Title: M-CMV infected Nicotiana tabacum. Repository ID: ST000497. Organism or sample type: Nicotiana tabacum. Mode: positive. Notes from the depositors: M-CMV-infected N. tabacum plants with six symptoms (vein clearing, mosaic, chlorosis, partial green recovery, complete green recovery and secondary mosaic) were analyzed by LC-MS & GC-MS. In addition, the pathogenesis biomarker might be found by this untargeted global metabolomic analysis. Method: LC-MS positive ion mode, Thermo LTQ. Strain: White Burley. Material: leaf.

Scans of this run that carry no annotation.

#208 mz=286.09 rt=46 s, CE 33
mz	Relative intensity %
123.96	100.00
251.11	14.59
268.88	9.23

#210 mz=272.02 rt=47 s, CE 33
mz	Relative intensity %
188.03	5.40
214.17	15.21
215.22	2.25
228.27	1.21
253.21	1.23
254.52	18.41
255.14	100.00

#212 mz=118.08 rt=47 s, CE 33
mz	Relative intensity %
99.83	17.02
100.84	100.00
118.01	72.66

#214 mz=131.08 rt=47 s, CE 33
mz	Relative intensity %
71.93	1.25
114.00	100.00
130.95	16.15

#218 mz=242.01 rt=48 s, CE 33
mz	Relative intensity %
189.12	19.03
205.35	1.02
206.23	3.08
206.84	16.31
223.95	100.00
224.88	32.15

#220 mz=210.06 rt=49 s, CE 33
mz	Relative intensity %
134.10	1.53
192.97	100.00

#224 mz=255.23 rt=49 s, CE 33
mz	Relative intensity %
122.89	100.00

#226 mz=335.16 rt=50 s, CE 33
mz	Relative intensity %
122.91	100.00
219.14	1.14

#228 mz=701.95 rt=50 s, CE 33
mz	Relative intensity %
314.65	32.18
335.38	71.34
352.31	21.28
356.90	20.81
359.28	67.92
419.17	100.00
479.93	27.88
520.88	53.52
522.41	32.15
529.57	49.10
530.38	38.23
534.32	53.08
538.34	41.41
539.32	93.36
593.29	71.39
602.90	53.52
603.59	20.61
657.14	29.03

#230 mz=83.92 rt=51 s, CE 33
mz	Relative intensity %
83.88	100.00

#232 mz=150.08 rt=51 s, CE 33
mz	Relative intensity %
72.97	0.60
101.95	0.55
102.87	3.65
103.87	1.23
104.89	0.79
106.86	1.16
112.92	0.80
114.01	0.87
121.01	2.93
122.03	5.12
123.05	21.50
131.09	6.65
131.97	17.70
132.97	5.09
150.02	100.00

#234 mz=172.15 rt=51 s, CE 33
mz	Relative intensity %
83.90	100.00
84.93	1.78
125.90	6.21
128.00	4.44
144.12	1.06
153.01	3.05
154.03	1.63
155.02	1.43

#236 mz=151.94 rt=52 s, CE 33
mz	Relative intensity %
88.85	1.54
104.93	2.84
122.56	1.04
123.16	26.93
124.14	7.95
133.09	7.09
134.81	100.00
152.08	5.10

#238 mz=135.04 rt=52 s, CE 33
mz	Relative intensity %
73.97	1.29
87.95	6.70
88.87	100.00
106.24	8.23
106.92	29.88
115.93	9.36
116.78	11.78
135.06	16.22

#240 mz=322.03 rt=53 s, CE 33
mz	Relative intensity %
277.91	100.00

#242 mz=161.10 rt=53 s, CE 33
mz	Relative intensity %
118.05	1.84
129.92	100.00
130.90	7.21
131.92	3.20
133.03	2.32
142.99	1.96
143.96	2.76
146.09	2.09
161.05	29.64

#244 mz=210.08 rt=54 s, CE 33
mz	Relative intensity %
136.06	1.39
174.93	4.11
192.97	100.00

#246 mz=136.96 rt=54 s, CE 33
mz	Relative intensity %
136.02	100.00
136.97	8.32

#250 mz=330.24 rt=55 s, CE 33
mz	Relative intensity %
136.09	1.34
163.00	3.33
198.07	2.28
217.00	2.24
241.16	2.38
259.04	24.26
276.80	6.40
295.02	100.00
312.15	2.02
312.93	9.05

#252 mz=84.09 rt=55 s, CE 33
mz	Relative intensity %
83.91	100.00

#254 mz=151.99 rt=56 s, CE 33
mz	Relative intensity %
108.96	1.57
110.02	3.15
123.08	4.40
124.12	1.12
132.90	0.90
134.87	25.88
135.87	1.49
151.91	100.00

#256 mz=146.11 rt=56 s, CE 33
mz	Relative intensity %
59.91	6.92
85.92	13.15
86.84	52.88
87.84	1.15
99.11	0.62
103.99	39.72
105.02	0.64
111.09	0.96
126.96	4.36
127.89	60.06
128.82	33.42
129.93	0.80
146.06	100.00

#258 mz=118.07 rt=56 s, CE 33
mz	Relative intensity %
71.88	100.00
117.99	36.16

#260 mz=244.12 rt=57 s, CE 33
mz	Relative intensity %
111.94	100.00

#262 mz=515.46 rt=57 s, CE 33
mz	Relative intensity %
258.15	7.92
284.11	11.99
297.22	6.09
298.22	3.96
310.36	2.52
341.23	100.00
342.22	19.98
432.37	24.28
433.36	5.80
458.33	32.30
459.28	7.02
469.32	23.23
470.37	5.29
472.24	8.52
473.40	2.48
484.40	3.07
497.40	22.57
498.40	5.15

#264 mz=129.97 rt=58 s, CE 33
mz	Relative intensity %
69.90	1.39
84.22	2.08
84.89	8.15
111.13	4.67
111.99	89.16
130.01	100.00

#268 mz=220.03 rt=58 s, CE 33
mz	Relative intensity %
120.97	1.08
136.10	4.45
170.07	16.78
170.96	1.33
173.00	3.44
174.06	100.00
175.06	11.58
177.19	2.34
187.11	8.45
188.08	2.60
191.92	1.73
201.30	15.30
201.98	35.03
202.98	7.50
204.10	1.76
205.14	2.82
220.03	1.57

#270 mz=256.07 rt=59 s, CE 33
mz	Relative intensity %
123.89	100.00

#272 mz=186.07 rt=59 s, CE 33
mz	Relative intensity %
83.86	100.00
94.92	3.21
104.14	1.54
109.95	9.34
111.02	1.68
139.03	6.32
139.99	1.97
142.02	41.77
143.03	2.29
149.11	2.02
150.14	1.47
151.09	2.59
156.95	5.22
157.93	1.37
166.94	19.58
167.97	25.68
168.99	24.90
169.98	9.05

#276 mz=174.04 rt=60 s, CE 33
mz	Relative intensity %
127.95	100.00
128.88	1.51
155.00	3.78
156.08	4.82
157.13	6.54
